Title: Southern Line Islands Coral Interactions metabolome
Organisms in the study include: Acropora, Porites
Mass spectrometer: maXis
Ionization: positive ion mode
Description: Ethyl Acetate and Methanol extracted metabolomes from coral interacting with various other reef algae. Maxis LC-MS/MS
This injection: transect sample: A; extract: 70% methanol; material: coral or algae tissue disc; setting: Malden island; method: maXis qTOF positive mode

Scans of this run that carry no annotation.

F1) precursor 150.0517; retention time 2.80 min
[116.9594,100]
[130.0925,98]
[133.0675,15]
[120.8852,12]

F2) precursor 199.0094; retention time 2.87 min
[138.9862,100]
[156.9999,76]
[117.0039,55]
[175.0165,43]
[178.0151,37]
[120.9868,32]
[160.0111,32]
[134.9755,30]
[177.0181,30]
[116.9587,29]
[140.9937,29]
[113.9666,29]
[176.0131,28]
[192.9267,27]
[107.0148,26]
[171.0731,24]
[141.0715,23]
[152.8173,23]

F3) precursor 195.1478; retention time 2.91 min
[157.0097,100]
[138.9874,78]
[166.9818,65]
[175.0198,53]
[168.1103,50]
[140.9982,47]
[141.9500,46]
[115.9942,45]
[120.9706,45]
[136.9646,40]
[169.1235,40]
[117.0728,39]
[100.9767,36]
[117.9597,35]
[132.1164,35]
[160.0111,30]
[176.9306,30]
[177.0153,21]

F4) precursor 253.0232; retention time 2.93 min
[216.9924,100]
[235.0093,48]
[174.9978,30]
[198.9854,30]
[219.9968,28]
[130.0471,27]
[119.9809,26]
[182.9783,26]
[133.9415,25]
[172.9919,25]
[128.9734,25]
[200.9809,24]
[236.0079,24]
[237.0155,22]
[151.0043,22]
[233.0268,21]
[164.9612,21]
[149.9447,19]

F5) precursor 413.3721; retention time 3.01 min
[175.9075,100]
[339.9382,38]
[357.3152,38]
[263.9459,36]
[319.9644,36]
[144.1329,35]
[274.9583,33]
[293.0749,33]
[371.9823,33]
[309.3302,29]
[346.9134,28]
[353.9894,27]
[135.1513,26]
[350.9624,26]
[372.9580,25]
[330.9086,24]
[296.9655,22]
[370.9733,22]

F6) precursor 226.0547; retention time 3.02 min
[138.9977,100]
[120.9825,68]
[101.9708,38]
[103.0777,36]
[128.9870,35]
[166.9973,32]
[103.9647,30]
[175.0321,29]
[194.9586,29]
[143.9967,28]
[100.9827,27]
[104.9697,27]
[132.9780,27]
[118.9627,27]
[134.9755,27]
[157.0086,25]
[116.9996,23]
[185.0140,23]

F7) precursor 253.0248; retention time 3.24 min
[198.9790,100]
[235.0139,76]
[192.0017,46]
[144.9585,37]
[157.0115,36]
[139.0034,32]
[216.9996,31]
[200.9741,30]
[159.0708,30]
[199.9877,29]
[203.9760,28]
[215.9971,27]
[216.9950,26]
[131.1207,24]
[143.0643,24]
[212.9858,23]
[130.9225,22]
[218.0144,22]

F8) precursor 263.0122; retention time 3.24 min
[216.9926,100]
[198.9868,78]
[165.0302,60]
[136.1156,56]
[154.9680,49]
[148.9810,48]
[206.9349,47]
[244.9970,47]
[182.9810,42]
[206.9635,40]
[258.0325,40]
[236.0079,39]
[235.0090,36]
[164.9688,33]
[181.1680,33]
[228.9730,32]
[178.1665,31]
[230.9894,31]

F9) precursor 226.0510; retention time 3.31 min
[120.9874,100]
[139.0018,77]
[175.0265,46]
[101.9755,39]
[104.9860,39]
[173.9751,36]
[187.0066,36]
[196.9704,34]
[141.0124,33]
[145.1407,30]
[149.0004,30]
[210.0562,30]
[166.9921,27]
[100.9807,27]
[114.9824,27]
[98.9845,26]
[130.1198,25]
[158.1158,24]

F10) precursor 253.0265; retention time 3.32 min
[198.9789,100]
[235.0106,81]
[216.9901,58]
[128.0596,45]
[199.9623,40]
[173.0364,38]
[180.9690,35]
[190.9413,35]
[150.9994,34]
[130.0835,33]
[149.0004,32]
[237.0122,31]
[101.9735,30]
[200.9600,30]
[217.9968,29]
[218.0203,29]
[218.9500,29]
[239.1649,29]

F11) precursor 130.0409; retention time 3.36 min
[115.0763,100]
[116.9609,78]
[103.0777,69]
[117.4737,12]

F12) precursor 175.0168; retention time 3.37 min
[175.0133,100]
[138.9849,45]
[122.9776,37]
[115.9985,33]
[97.0173,30]
[134.0106,30]
[157.0021,30]
[142.0045,29]
[106.9860,28]
[139.9968,28]
[139.9790,27]
[108.0551,25]
[150.0544,25]
[97.9790,25]
[161.1563,23]
[159.0106,21]
[117.0061,20]
[120.9772,20]

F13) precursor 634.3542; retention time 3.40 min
[126.1360,100]
[168.1063,72]
[291.2196,48]
[166.0905,44]
[195.1004,38]
[149.0563,30]
[179.0737,29]
[196.1066,29]
[276.1954,28]
[536.2096,27]
[199.1273,26]
[198.1253,26]
[260.1696,25]
[369.1316,25]
[603.6030,25]
[253.0339,25]
[525.1003,25]
[112.0748,24]

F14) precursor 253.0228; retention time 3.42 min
[216.9939,100]
[235.0057,74]
[239.2758,72]
[198.9873,60]
[161.0401,59]
[119.8850,57]
[202.1412,57]
[175.0110,55]
[196.9620,55]
[157.0589,54]
[153.1004,50]
[168.9682,50]
[140.9486,48]
[237.0089,46]
[200.9880,45]
[232.0009,45]
[238.0028,43]
[111.0530,41]

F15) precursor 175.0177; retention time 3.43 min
[157.0015,100]
[175.0187,56]
[138.9926,38]
[139.9875,36]
[141.9855,35]
[158.0583,35]
[120.9733,34]
[122.9776,34]
[134.1328,31]
[130.0993,30]
[100.9787,29]
[159.0026,26]
[173.1360,25]
[101.9752,24]
[146.1376,24]
[116.9566,23]
[140.9864,22]
[115.0358,21]

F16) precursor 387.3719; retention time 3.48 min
[205.1802,100]
[178.1697,83]
[155.1514,39]
[301.9600,32]
[189.2179,29]
[110.0986,29]
[270.1063,29]
[303.0574,28]
[207.1469,25]
[250.1010,25]
[266.1235,25]
[279.2205,25]
[298.9445,25]
[204.0474,24]
[329.1946,24]
[185.2063,23]
[369.3649,21]
[222.9828,20]

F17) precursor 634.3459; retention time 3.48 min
[126.1342,100]
[168.1068,73]
[300.2433,63]
[479.8942,62]
[527.7760,60]
[464.2137,58]
[589.6882,54]
[198.1287,52]
[588.2053,52]
[516.2341,48]
[260.1567,47]
[389.2108,47]
[197.1045,45]
[344.1680,45]
[482.2911,44]
[562.6430,44]
[608.8125,44]
[133.0583,43]

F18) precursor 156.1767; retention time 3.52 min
[99.9771,100]
[115.9966,96]
[152.9896,96]
[88.9752,88]
[109.1025,86]
[134.9801,86]
[138.9987,84]
[119.9482,81]
[125.0060,77]
[134.0129,72]
[110.0986,70]
[143.0215,70]
[126.9964,68]
[137.0135,65]
[102.0798,63]
[106.9881,61]
[118.9584,56]
[143.1120,42]

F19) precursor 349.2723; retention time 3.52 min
[349.2719,100]
[243.9289,15]
[171.1199,15]
[184.9301,12]
[194.9475,12]
[203.9052,12]
[133.0629,12]
[261.1915,12]
[242.1230,11]
[238.0949,10]
[91.0031,10]
[130.1266,10]
[155.1192,9]
[317.1968,9]
[144.1090,9]
[289.2336,8]
[288.2325,8]
[273.9308,7]

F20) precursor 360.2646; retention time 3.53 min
[119.1147,100]
[285.2260,96]
[287.2432,96]
[299.7159,96]
[205.1834,92]
[105.0921,88]
[358.3356,86]
[134.9732,82]
[175.1348,82]
[285.0479,80]
[233.1149,78]
[338.1570,76]
[349.2604,76]
[105.0574,74]
[306.9821,74]
[163.1129,72]
[160.0741,70]
[231.1498,70]

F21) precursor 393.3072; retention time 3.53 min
[393.3077,100]
[66.8973,20]
[253.0972,20]
[338.2155,19]
[243.0468,19]
[152.0604,18]
[302.9673,17]
[276.9501,15]
[247.0788,15]
[321.2153,15]
[254.9372,14]
[308.1550,14]
[210.0677,12]
[330.9449,11]
[301.2064,10]
[121.0516,10]
[285.7271,9]
[285.9559,7]

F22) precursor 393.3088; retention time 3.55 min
[393.3089,100]
[177.1372,16]
[51.9385,15]
[62.9966,15]
[123.0615,14]
[338.2704,13]
[89.0954,13]
[149.0563,13]
[120.1074,13]
[293.2759,12]
[213.0700,12]
[306.9612,12]
[335.2278,12]
[215.1758,12]
[287.1487,12]
[279.2970,11]
[342.3204,10]
[173.0967,10]

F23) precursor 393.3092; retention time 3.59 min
[393.3099,100]
[149.0782,14]
[223.1612,13]
[149.0612,13]
[178.1719,13]
[198.9447,13]
[135.0865,12]
[326.0889,12]
[236.8925,11]
[283.9131,11]
[371.3031,11]
[391.2890,11]
[120.1156,10]
[123.1432,10]
[159.1286,10]
[293.1055,10]
[223.0869,9]
[347.0543,9]

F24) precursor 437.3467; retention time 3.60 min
[437.3469,100]
[338.4132,24]
[145.1455,22]
[168.1091,21]
[289.1087,21]
[378.0919,21]
[405.4774,21]
[435.3391,21]
[293.2589,20]
[137.1137,20]
[223.1434,20]
[325.1155,20]
[296.2661,19]
[123.1211,19]
[193.1203,19]
[139.1302,19]
[335.1003,18]
[344.1126,18]

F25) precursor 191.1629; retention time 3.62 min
[134.9778,100]
[152.9910,78]
[125.0056,55]
[138.0616,51]
[119.0669,48]
[145.1096,45]
[109.9545,43]
[134.0820,42]
[176.9280,42]
[116.9597,40]
[156.9965,36]
[134.0014,35]
[107.1013,32]
[123.1189,27]

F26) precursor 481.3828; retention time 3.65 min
[481.3811,100]
[479.4016,19]
[80.0630,17]
[420.1125,17]
[375.1215,16]
[381.2995,15]
[241.2040,15]
[330.8978,15]
[342.4125,15]
[240.0862,14]
[322.9192,14]
[179.1136,14]
[224.1137,14]
[244.0346,14]
[343.1570,14]
[419.8310,14]
[384.4426,13]
[315.0840,13]

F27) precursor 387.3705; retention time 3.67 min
[205.1813,100]
[178.1669,24]
[319.0038,15]
[121.1020,14]
[130.0630,14]
[150.1129,13]
[203.1896,13]
[322.9264,13]
[179.0790,12]
[255.9393,12]
[139.1443,12]
[300.9750,12]
[120.1096,12]
[130.1448,12]
[302.3509,11]
[121.1261,11]
[199.0711,11]
[97.0493,11]

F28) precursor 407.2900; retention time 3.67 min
[407.2940,100]
[296.2387,70]
[113.1012,65]
[240.9691,62]
[299.9537,62]
[405.2771,61]
[230.0465,60]
[327.9534,60]
[339.3109,58]
[317.2110,57]
[347.2536,53]
[351.2758,52]
[265.1697,49]
[320.2350,49]
[269.1094,47]
[341.3305,47]
[215.0445,45]
[259.1720,45]

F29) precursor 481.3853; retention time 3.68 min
[481.3848,100]
[341.2533,21]
[385.9466,19]
[307.9734,18]
[320.1531,17]
[430.4109,17]
[185.1169,17]
[376.3870,17]
[265.1956,15]
[413.2945,15]
[277.1953,14]
[169.1080,14]
[247.0695,14]
[410.4425,14]
[221.8459,13]
[326.2542,13]
[398.7241,13]
[407.9421,13]

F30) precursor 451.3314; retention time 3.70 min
[451.3311,100]
[213.9484,46]
[225.0772,41]
[365.9491,40]
[413.9219,40]
[394.9731,35]
[172.1630,35]
[331.1006,34]
[391.3814,34]
[261.2012,33]
[119.9438,32]
[225.1698,32]
[178.1692,30]
[292.9556,30]
[301.1960,30]
[373.1618,30]
[412.9708,29]
[352.0671,29]

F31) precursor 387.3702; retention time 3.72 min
[205.1805,100]
[129.1408,17]
[206.1837,16]
[231.1316,16]
[385.3993,15]
[211.1394,14]
[300.9765,14]
[247.1758,13]
[337.0013,13]
[149.0612,12]
[215.1758,12]
[368.9672,12]
[320.0961,11]
[282.9614,11]
[224.1614,11]
[238.0519,11]
[301.0890,10]
[178.1639,10]

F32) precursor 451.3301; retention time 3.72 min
[451.3308,100]
[393.3055,26]
[259.1784,18]
[264.1303,18]
[237.1192,18]
[201.1830,17]
[339.2669,17]
[123.0946,16]
[199.1525,16]
[275.1742,16]
[278.3265,16]
[289.1828,16]
[391.2988,15]
[407.2871,15]
[159.1537,15]
[165.1274,15]
[430.9893,15]
[311.3043,14]

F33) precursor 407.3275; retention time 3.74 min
[407.3297,100]
[287.2195,20]
[319.1673,20]
[292.2474,16]
[147.0630,15]
[169.1830,15]
[215.9620,14]
[227.1454,14]
[342.7883,14]
[243.9320,13]
[197.0849,13]
[405.3011,13]
[228.2267,12]
[396.9098,12]
[377.3569,12]
[297.9370,11]
[306.2223,11]
[305.2409,10]

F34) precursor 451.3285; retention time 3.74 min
[451.3308,100]
[393.3015,57]
[391.2851,48]
[346.3835,42]
[165.1274,40]
[102.0818,39]
[309.2287,39]
[323.0158,38]
[136.1079,36]
[267.0660,36]
[361.3411,35]
[253.9783,33]
[415.2715,33]
[138.0897,33]
[242.0177,31]
[205.1806,30]
[372.2549,29]
[396.9297,29]

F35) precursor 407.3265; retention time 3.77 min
[407.3305,100]
[72.0799,47]
[398.7599,45]
[194.0536,43]
[178.1665,36]
[211.0873,36]
[166.1213,36]
[293.1907,36]
[361.9808,35]
[394.8900,35]
[288.0568,34]
[205.1891,31]
[282.9547,31]
[283.9634,30]
[259.0887,29]
[146.1304,21]
[206.1883,13]
[405.2731,8]

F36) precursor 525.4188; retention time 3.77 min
[525.4237,100]
[423.1819,13]
[331.9777,12]
[416.8997,11]
[340.1474,11]
[506.0773,11]
[414.3391,10]
[482.3829,9]
[496.1766,9]
[168.1000,9]
[289.1490,8]
[417.1674,8]
[400.4151,8]
[196.1666,8]
[428.9586,8]
[227.2024,7]
[302.1082,7]
[456.8198,7]

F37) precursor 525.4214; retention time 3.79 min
[525.4177,100]
[425.9339,19]
[305.2791,14]
[438.3344,14]
[166.0905,14]
[377.2835,13]
[167.1053,13]
[485.8471,13]
[175.0742,12]
[376.9665,12]
[392.2916,12]
[361.7006,12]
[523.3680,12]
[144.0397,11]
[319.1958,11]
[415.1418,11]
[229.0815,10]
[418.4781,10]

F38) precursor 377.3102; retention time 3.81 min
[377.3091,100]
[375.2925,20]
[205.1749,16]
[195.1754,16]
[95.1061,14]
[269.0768,14]
[279.2937,14]
[148.1222,14]
[283.1825,14]
[275.9275,13]
[295.2700,13]
[172.0821,12]
[146.0582,12]
[282.0681,12]
[299.9778,11]
[206.1797,11]
[364.3820,11]
[179.1483,10]

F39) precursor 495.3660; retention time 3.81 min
[495.3657,100]
[493.3867,38]
[380.3712,31]
[124.0727,29]
[319.1353,24]
[338.9774,24]
[345.9576,23]
[435.3266,23]
[177.0736,22]
[235.0640,22]
[376.6651,22]
[256.1527,20]
[327.2473,20]
[313.2071,19]
[348.9740,19]
[425.1374,19]
[493.2458,18]
[191.0568,18]

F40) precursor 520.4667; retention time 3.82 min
[133.1174,100]
[337.2425,41]
[434.0028,40]
[446.9064,38]
[409.2619,36]
[102.9868,36]
[174.0486,36]
[482.3260,36]
[289.2404,35]
[389.9062,35]
[221.1894,33]
[378.9749,33]
[131.1002,32]
[244.1590,32]
[386.6586,32]
[205.1777,31]
[235.1769,29]
[483.1876,29]

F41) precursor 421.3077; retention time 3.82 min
[421.3090,100]
[184.1661,25]
[196.1834,24]
[376.8081,24]
[344.9698,23]
[183.1937,21]
[239.1557,21]
[200.0161,20]
[258.9638,20]
[293.2112,19]
[419.3203,19]
[254.9277,18]
[341.9854,18]
[339.0213,17]
[341.2349,16]
[363.2777,16]
[319.0073,16]
[297.9473,16]

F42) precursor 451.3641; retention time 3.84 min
[451.3649,100]
[321.9685,33]
[251.0683,31]
[325.7403,31]
[273.2164,26]
[377.7514,25]
[374.9596,24]
[349.0038,24]
[216.1902,22]
[276.1822,22]
[303.9278,22]
[445.9097,22]
[153.1644,22]
[362.9889,22]
[403.3360,22]
[74.0209,20]
[315.2182,20]
[321.2046,20]

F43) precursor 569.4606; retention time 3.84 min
[569.4595,100]
[451.9405,21]
[398.8394,20]
[179.1616,19]
[327.1321,19]
[390.9878,19]
[407.9381,18]
[423.2311,17]
[153.0905,17]
[277.1655,15]
[438.9055,14]
[451.0269,14]
[476.1039,14]
[498.8671,14]
[145.0976,13]
[168.1084,13]
[412.9263,13]
[413.3633,13]

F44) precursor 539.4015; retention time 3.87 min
[539.4036,100]
[454.1351,20]
[507.6054,20]
[205.1777,17]
[135.0842,17]
[223.0809,17]
[379.8899,17]
[372.8696,16]
[233.2183,16]
[481.3867,15]
[229.1508,15]
[285.0714,15]
[288.2358,15]
[294.9315,15]
[222.1691,14]
[277.0064,14]
[428.4805,13]
[181.1439,13]

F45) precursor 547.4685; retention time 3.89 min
[133.1203,100]
[131.1071,32]
[442.9262,31]
[429.2349,29]
[136.1110,27]
[363.2695,27]
[422.9445,26]
[507.3005,26]
[358.0078,25]
[518.3256,24]
[475.9214,23]
[139.0691,23]
[428.9586,22]
[396.1805,22]
[432.9833,21]
[173.1281,20]
[443.8819,20]
[490.9453,20]

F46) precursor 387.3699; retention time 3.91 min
[205.1823,100]
[178.1638,38]
[206.1861,17]
[263.9427,10]
[173.1831,8]
[260.2498,8]
[194.0370,8]
[179.1679,7]
[204.2607,7]
[223.1939,7]
[309.0047,7]
[68.9379,7]
[178.0045,7]
[226.9985,7]
[196.1750,7]
[207.1841,6]
[270.9673,6]
[298.9445,6]

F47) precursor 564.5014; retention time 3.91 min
[133.1172,100]
[368.9442,32]
[343.0132,29]
[221.1941,28]
[177.1557,24]
[199.1891,23]
[201.1208,22]
[387.1089,22]
[407.1425,21]
[197.0681,20]
[317.1401,19]
[68.9180,19]
[381.1985,19]
[224.0869,17]
[495.4143,17]
[222.1929,16]
[391.3775,15]
[460.0374,13]

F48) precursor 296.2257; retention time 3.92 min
[281.2163,100]
[185.1608,95]
[138.9987,93]
[137.1324,89]
[209.0333,86]
[183.1803,82]
[228.0613,81]
[293.7158,81]
[235.0121,75]
[273.0190,74]
[282.1083,72]
[296.2231,70]
[114.1196,67]
[181.1064,65]
[251.0743,65]
[278.1904,65]
[280.2725,63]
[185.0871,61]

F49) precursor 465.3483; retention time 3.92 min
[465.3481,100]
[408.9237,23]
[374.9249,20]
[168.1103,20]
[338.7868,19]
[182.1204,19]
[319.3167,19]
[161.1664,18]
[345.3210,18]
[271.0721,17]
[285.1655,17]
[388.0807,16]
[221.1557,16]
[281.2497,16]
[369.1125,15]
[442.3693,15]
[257.2561,15]
[377.9526,15]

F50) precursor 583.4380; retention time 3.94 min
[583.4451,100]
[381.1013,28]
[394.0163,28]
[499.9525,26]
[530.0145,26]
[138.0710,25]
[221.1172,25]
[393.3094,25]
[404.0118,25]
[581.4951,25]
[408.1311,24]
[246.0943,23]
[331.1803,23]
[581.4161,22]
[468.8957,21]
[269.2531,20]
[399.0660,19]
[525.3963,18]

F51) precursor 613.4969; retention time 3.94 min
[613.4932,100]
[393.9215,10]
[578.0300,10]
[382.2407,9]
[223.1255,8]
[180.1273,8]
[452.0040,8]
[429.7133,8]
[133.1203,8]
[168.1051,8]
[373.3348,7]
[317.1507,7]
[491.0865,7]
[405.2891,6]
[511.4154,6]
[347.9893,6]
[418.9546,6]
[443.2489,6]

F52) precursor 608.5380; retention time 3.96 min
[133.1172,100]
[451.1368,31]
[360.7322,29]
[163.1180,26]
[344.2308,26]
[175.1480,23]
[309.2554,21]
[441.4069,21]
[503.4389,20]
[591.5094,19]
[592.5096,19]
[221.1942,19]
[599.1367,19]
[173.1726,18]
[213.2328,18]
[185.1711,18]
[397.3502,18]
[532.9237,18]

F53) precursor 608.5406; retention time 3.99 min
[423.1328,100]
[133.1193,93]
[134.1212,87]
[521.8663,80]
[349.1205,76]
[166.0879,71]
[497.0948,70]
[485.9480,69]
[446.8559,67]
[421.1371,66]
[219.1798,63]
[483.6909,63]
[168.1077,61]
[177.1345,60]
[163.2095,59]
[325.2663,59]
[177.1716,54]
[375.2603,49]

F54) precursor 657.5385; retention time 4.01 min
[657.5353,100]
[228.1906,11]
[168.1232,11]
[315.2279,11]
[169.1105,8]
[414.3136,8]
[281.1462,8]
[489.3986,8]
[135.0819,7]
[133.1169,7]
[508.1078,7]
[246.2005,6]
[251.7279,6]
[440.1240,6]
[504.8467,6]
[644.5053,6]
[501.1459,6]
[655.5684,6]

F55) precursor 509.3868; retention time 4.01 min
[509.3871,100]
[389.1440,34]
[507.1122,34]
[141.1046,33]
[397.2350,30]
[373.2579,30]
[206.1883,28]
[207.1211,28]
[304.1256,28]
[490.5882,27]
[129.1249,26]
[294.1902,26]
[315.0698,26]
[348.7287,25]
[356.2812,25]
[357.2701,25]
[428.9339,25]
[211.0873,24]

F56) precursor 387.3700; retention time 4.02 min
[205.1814,100]
[178.1638,23]
[206.1847,11]
[207.1886,4]
[179.1685,3]
[196.1848,2]

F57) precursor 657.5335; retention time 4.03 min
[657.5320,100]
[444.3433,11]
[547.5941,10]
[405.1889,9]
[247.2040,8]
[574.4655,8]
[350.2655,8]
[462.6924,8]
[418.1076,7]
[189.1166,6]
[194.0453,6]
[525.3278,6]
[197.1129,6]
[397.2827,6]
[472.0646,6]
[283.1858,6]
[270.2077,6]
[478.9398,5]

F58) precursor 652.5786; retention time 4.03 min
[133.1185,100]
[463.1122,35]
[175.1401,33]
[178.1559,33]
[265.2385,30]
[185.1765,27]
[583.4695,26]
[602.4836,26]
[251.9459,25]
[274.1944,25]
[309.2672,23]
[614.2861,21]
[490.8483,19]
[513.0823,19]
[561.1851,19]
[650.1418,19]
[177.1563,17]
[222.2048,17]

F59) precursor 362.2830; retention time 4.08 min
[156.1777,100]
[183.1942,56]
[362.2835,56]
[178.1603,21]
[359.2782,19]
[337.7545,18]
[165.2067,18]
[295.2632,17]
[166.1279,17]
[297.9748,16]
[280.2159,16]
[204.1668,15]
[236.2740,15]
[134.9732,15]
[352.9229,15]
[359.7801,15]
[205.1852,15]
[135.0865,14]

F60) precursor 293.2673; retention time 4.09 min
[212.1465,100]
[230.1626,54]
[248.1728,53]
[257.1731,53]
[245.1491,52]
[194.1351,50]
[114.1196,47]
[161.1740,37]
[100.1364,35]
[175.1559,35]
[193.1697,35]
[155.8588,34]
[230.9955,32]
[211.1770,32]
[166.9741,31]
[105.0942,30]
[251.9743,30]
[202.1780,30]
